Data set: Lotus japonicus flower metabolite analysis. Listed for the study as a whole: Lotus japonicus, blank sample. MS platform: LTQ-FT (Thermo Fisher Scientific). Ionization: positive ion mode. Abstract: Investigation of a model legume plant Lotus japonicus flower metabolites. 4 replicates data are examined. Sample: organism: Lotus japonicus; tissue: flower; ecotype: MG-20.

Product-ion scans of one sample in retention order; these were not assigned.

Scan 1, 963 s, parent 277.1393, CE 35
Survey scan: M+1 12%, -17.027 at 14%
mz,intensity
97.952,100
260.111,84
261.141,6

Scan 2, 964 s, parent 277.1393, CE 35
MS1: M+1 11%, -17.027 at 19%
mz,intensity
98.030,100
260.120,74
261.206,5

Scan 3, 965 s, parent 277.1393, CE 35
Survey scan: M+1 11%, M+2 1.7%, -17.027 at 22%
mz,intensity
97.998,100
260.139,78
261.165,6

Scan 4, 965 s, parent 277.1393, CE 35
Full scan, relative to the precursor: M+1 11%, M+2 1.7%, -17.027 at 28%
mz,intensity
98.000,100
260.090,83
261.165,5

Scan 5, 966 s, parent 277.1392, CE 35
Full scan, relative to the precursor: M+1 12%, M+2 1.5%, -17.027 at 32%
mz,intensity
97.997,100
260.132,81
261.233,6

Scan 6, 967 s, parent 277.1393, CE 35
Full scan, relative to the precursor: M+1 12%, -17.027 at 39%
mz,intensity
97.977,100
260.055,86
261.186,5

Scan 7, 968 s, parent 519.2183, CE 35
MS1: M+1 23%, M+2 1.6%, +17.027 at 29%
mz,intensity
241.969,4
260.155,100
325.154,4
421.040,24
421.846,63

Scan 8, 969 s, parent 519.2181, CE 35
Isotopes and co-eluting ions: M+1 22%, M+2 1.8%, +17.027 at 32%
mz,intensity
242.129,5
260.089,100
325.079,4
421.090,15
421.849,70

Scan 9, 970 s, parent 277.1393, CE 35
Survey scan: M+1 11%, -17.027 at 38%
mz,intensity
98.068,100
260.100,76
261.214,4

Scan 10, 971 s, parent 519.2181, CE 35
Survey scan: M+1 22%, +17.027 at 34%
mz,intensity
260.081,100
420.655,9
422.302,18

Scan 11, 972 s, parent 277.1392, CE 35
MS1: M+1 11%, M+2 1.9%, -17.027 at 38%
mz,intensity
98.022,100
260.118,80
261.176,6

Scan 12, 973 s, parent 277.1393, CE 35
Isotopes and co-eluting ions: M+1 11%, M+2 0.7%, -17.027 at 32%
mz,intensity
98.029,100
260.076,82
261.176,4

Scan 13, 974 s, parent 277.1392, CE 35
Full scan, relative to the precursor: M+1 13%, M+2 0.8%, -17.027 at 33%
mz,intensity
97.968,100
260.143,76
261.166,6

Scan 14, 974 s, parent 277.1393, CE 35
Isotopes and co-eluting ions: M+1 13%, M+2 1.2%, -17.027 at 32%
mz,intensity
97.944,100
260.069,86
261.030,6

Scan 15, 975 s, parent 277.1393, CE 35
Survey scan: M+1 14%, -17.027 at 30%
mz,intensity
97.977,100
260.131,85
261.194,6

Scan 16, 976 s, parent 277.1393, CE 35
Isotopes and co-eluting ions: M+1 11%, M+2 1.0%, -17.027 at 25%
mz,intensity
97.992,100
260.048,77
261.183,6

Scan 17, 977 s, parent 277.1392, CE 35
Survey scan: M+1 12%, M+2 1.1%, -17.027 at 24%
mz,intensity
98.026,100
260.048,84
261.066,5

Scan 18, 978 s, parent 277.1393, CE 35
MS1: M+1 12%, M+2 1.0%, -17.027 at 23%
mz,intensity
98.024,100
180.003,3
260.067,77
261.197,7

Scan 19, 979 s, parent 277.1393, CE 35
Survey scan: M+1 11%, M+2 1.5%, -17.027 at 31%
mz,intensity
98.026,100
260.111,84
261.136,7

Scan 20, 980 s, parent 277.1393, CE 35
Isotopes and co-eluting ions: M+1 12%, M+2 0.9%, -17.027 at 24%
mz,intensity
98.027,100
260.079,78
261.129,6

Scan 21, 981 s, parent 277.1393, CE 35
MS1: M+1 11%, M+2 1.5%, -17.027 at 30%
mz,intensity
98.026,100
99.075,3
260.078,87
261.165,8

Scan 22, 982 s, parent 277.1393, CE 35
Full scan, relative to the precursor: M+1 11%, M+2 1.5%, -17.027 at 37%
mz,intensity
97.997,100
260.150,86
261.237,8

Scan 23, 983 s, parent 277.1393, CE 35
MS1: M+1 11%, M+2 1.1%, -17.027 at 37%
mz,intensity
97.991,100
99.061,3
260.136,91
261.202,7

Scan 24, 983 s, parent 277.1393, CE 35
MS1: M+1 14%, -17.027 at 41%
mz,intensity
98.006,100
260.133,88
261.250,6

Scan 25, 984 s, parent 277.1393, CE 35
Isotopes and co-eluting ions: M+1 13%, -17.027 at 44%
mz,intensity
97.998,100
260.067,95
261.122,7

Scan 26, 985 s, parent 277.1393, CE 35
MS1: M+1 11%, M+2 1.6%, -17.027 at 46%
mz,intensity
98.016,100
260.158,96
261.249,5

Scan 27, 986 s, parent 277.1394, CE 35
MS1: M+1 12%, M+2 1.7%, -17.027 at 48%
mz,intensity
98.003,100
260.115,97
261.169,4

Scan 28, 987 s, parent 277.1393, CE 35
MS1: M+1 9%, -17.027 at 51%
mz,intensity
98.023,100
260.083,98
261.132,6

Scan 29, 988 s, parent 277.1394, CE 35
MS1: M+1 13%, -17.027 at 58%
mz,intensity
98.007,100
99.103,3
180.122,3
260.046,93
261.118,6

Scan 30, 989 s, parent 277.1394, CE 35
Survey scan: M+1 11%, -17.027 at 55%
mz,intensity
97.996,100
98.999,3
260.112,99
261.184,8
